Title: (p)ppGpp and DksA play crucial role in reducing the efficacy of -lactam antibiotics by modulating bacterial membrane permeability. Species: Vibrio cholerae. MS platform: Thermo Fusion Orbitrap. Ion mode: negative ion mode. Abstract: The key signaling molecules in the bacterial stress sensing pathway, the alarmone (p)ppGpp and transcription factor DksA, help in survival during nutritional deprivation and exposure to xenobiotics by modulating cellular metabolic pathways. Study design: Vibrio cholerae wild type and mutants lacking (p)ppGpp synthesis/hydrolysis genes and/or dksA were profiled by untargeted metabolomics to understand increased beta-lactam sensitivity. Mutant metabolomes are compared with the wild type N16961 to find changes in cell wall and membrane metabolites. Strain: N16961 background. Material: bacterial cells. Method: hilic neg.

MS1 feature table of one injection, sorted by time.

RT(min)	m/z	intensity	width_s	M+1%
7.41	640.9639	2.0e4	9	-
7.41	446.9640	1.9e4	11	-
7.41	430.9691	1.9e4	9	-
7.41	348.9663	1.9e4	11	-
7.41	794.9664	1.8e4	9	-
7.41	606.9990	1.7e4	12	-
7.41	223.0621	1.7e4	11	-
7.41	950.9283	1.6e4	9	-
7.41	518.9673	1.6e4	12	-
7.41	758.9674	1.4e4	11	-
7.41	900.9318	1.3e4	11	-
7.41	617.2251	1.2e4	9	-
7.41	200.9725	9.8e3	14	-
7.41	127.0146	8.8e3	18	-
7.44	141.0391	4.8e4	5	-
7.44	141.1157	3.6e4	12	-
7.44	84.9905	2.7e4	18	-
7.44	635.9628	2.4e4	11	-
7.44	630.9603	2.3e4	16	-
7.44	576.9521	2.3e4	14	-
7.44	386.9433	1.9e4	16	-
7.44	260.9759	1.7e4	16	-
7.44	688.9447	1.6e4	14	-
7.44	141.0875	1.3e4	11	-
7.44	362.9881	9.6e3	16	-
7.47	232.9656	2.3e4	16	-
7.47	548.9574	2.1e4	12	-
7.47	238.9682	2.0e4	18	-
7.47	264.9709	1.2e4	9	-
7.47	322.9681	9.8e3	19	-
7.47	638.9472	7.8e3	12	-
7.49	344.9584	4.5e4	12	-
7.49	204.9706	2.8e4	7	-
7.49	384.9510	1.8e4	7	-
7.49	466.9541	1.7e4	7	-
7.49	100.9854	1.4e4	12	-
7.49	74.9617	1.3e4	18	-
7.49	101.9807	1.2e4	11	-
7.49	566.9230	9.9e3	7	-
7.49	564.9311	9.3e3	9	-
7.49	248.9397	9.2e3	7	-
7.52	220.9447	2.4e4	11	-
7.52	302.9479	2.1e4	9	-
7.52	442.9355	1.7e4	14	-
7.52	524.9385	1.5e4	12	-
7.52	222.9368	1.5e4	9	-
7.52	118.9516	1.4e4	14	-
7.52	336.9454	1.4e4	11	-
7.52	402.9169	1.3e4	9	-
7.52	482.9278	1.1e4	7	-
7.52	458.9668	1.1e4	14	-
7.52	418.9485	9.4e3	12	-
7.52	582.8973	9.0e3	11	-
7.52	622.9156	7.7e3	19	-
7.52	466.8968	6.9e3	7	-
7.52	580.9054	5.7e3	12	-
7.52	384.8937	5.4e3	11	-
7.55	94.9249	2.3e4	83	-
7.55	116.9284	2.0e4	154	-
7.55	320.9140	1.5e4	9	-
7.55	400.9248	1.3e4	12	-
7.55	119.9468	1.3e4	12	-
7.55	500.8941	1.1e4	11	-
7.55	418.8910	1.0e4	11	-
7.55	434.9222	9.5e3	14	-
7.55	146.0457	8.0e3	92	-
7.55	458.8836	7.7e3	11	-
7.55	474.8574	6.8e3	23	-
7.55	146.9658	6.4e3	23	-
7.55	123.0086	5.7e3	179	-
7.55	346.9167	5.6e3	12	-
7.55	76.9587	5.5e3	14	-
7.58	360.9324	2.5e4	25	-
7.58	238.9108	2.1e4	19	-
7.58	318.9218	1.7e4	19	-
7.58	540.9126	1.1e4	16	-
7.58	254.9421	1.0e4	27	-
7.58	474.9409	9.0e3	41	-
7.58	280.9274	7.8e3	76	-
7.58	338.8853	7.7e3	28	-
7.58	302.8904	7.5e3	12	-
7.58	376.8805	7.5e3	12	-
7.58	556.8603	7.1e3	7	-
7.58	400.8675	6.1e3	27	-
7.58	129.0192	5.4e3	60	-
7.58	118.9181	5.0e3	78	-
7.58	494.8208	4.7e3	23	-
7.58	574.8277	4.6e3	7	-
7.61	278.9293	4.3e4	140	-
7.61	376.9637	1.6e4	23	-
7.61	352.9193	1.2e4	30	-
7.61	516.8678	1.2e4	18	-
7.61	416.8990	1.0e4	25	-
7.61	180.8399	9.8e3	11	-
7.61	132.8677	9.2e3	106	-
7.61	298.9318	8.4e3	14	-
7.61	518.8655	7.1e3	12	-
7.61	638.8896	6.6e3	18	-
7.61	420.8885	5.7e3	18	-
7.61	214.8663	5.4e3	28	-
